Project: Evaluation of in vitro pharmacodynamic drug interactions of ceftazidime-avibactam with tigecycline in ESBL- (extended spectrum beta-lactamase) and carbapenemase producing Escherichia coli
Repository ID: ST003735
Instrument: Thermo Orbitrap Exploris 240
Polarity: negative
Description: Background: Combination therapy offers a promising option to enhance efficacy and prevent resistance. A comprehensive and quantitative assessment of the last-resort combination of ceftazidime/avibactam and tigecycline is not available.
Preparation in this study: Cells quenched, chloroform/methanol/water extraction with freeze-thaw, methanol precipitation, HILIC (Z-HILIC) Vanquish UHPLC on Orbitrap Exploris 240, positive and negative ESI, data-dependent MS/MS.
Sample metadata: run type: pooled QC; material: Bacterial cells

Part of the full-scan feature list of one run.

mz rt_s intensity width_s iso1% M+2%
74.0248 83 1.5e5 16 - -
150.0310 83 1.4e5 9 - -
178.0623 83 1.3e5 19 - -
239.0958 83 1.2e5 4 - -
94.0411 83 1.2e5 8 - -
242.1160 83 1.0e5 9 - -
140.0466 83 1.0e5 6 - -
123.0201 83 1.0e5 7 - -
238.1099 83 9.6e4 8 - -
119.0615 83 9.4e4 3 - -
115.0513 83 8.4e4 3 - -
248.9733 83 8.3e4 7 - -
172.1061 83 8.0e4 12 - -
254.1048 83 7.7e4 4 - -
131.0364 83 2.0e6 4 - -
132.0568 83 1.2e6 5 - -
159.0678 83 1.1e6 7 - -
65.9986 83 9.6e5 4 - -
67.0302 83 7.6e5 4 - -
173.0834 83 6.2e5 7 - -
105.0459 83 4.9e5 4 - -
148.0517 83 4.6e5 6 - -
239.1052 83 3.7e5 4 - -
188.0943 83 3.7e5 4 - -
96.0568 83 3.2e5 5 - -
162.0674 83 3.0e5 11 - -
162.0787 83 3.0e5 10 - -
135.0677 83 2.3e5 6 - -
108.0568 83 2.2e5 4 - -
158.0725 83 1.8e5 16 - -
174.0674 83 1.5e5 17 - -
121.0288 83 1.5e5 12 - -
166.0623 83 9.9e4 9 - -
180.0780 83 9.2e4 11 - -
134.0554 83 9.1e4 3 - -
64.0193 83 9.0e4 3 - -
91.0302 84 1.7e6 5 - -
109.0408 84 1.6e6 5 - -
130.0412 84 1.3e6 5 7 -
68.0142 84 1.2e6 4 - -
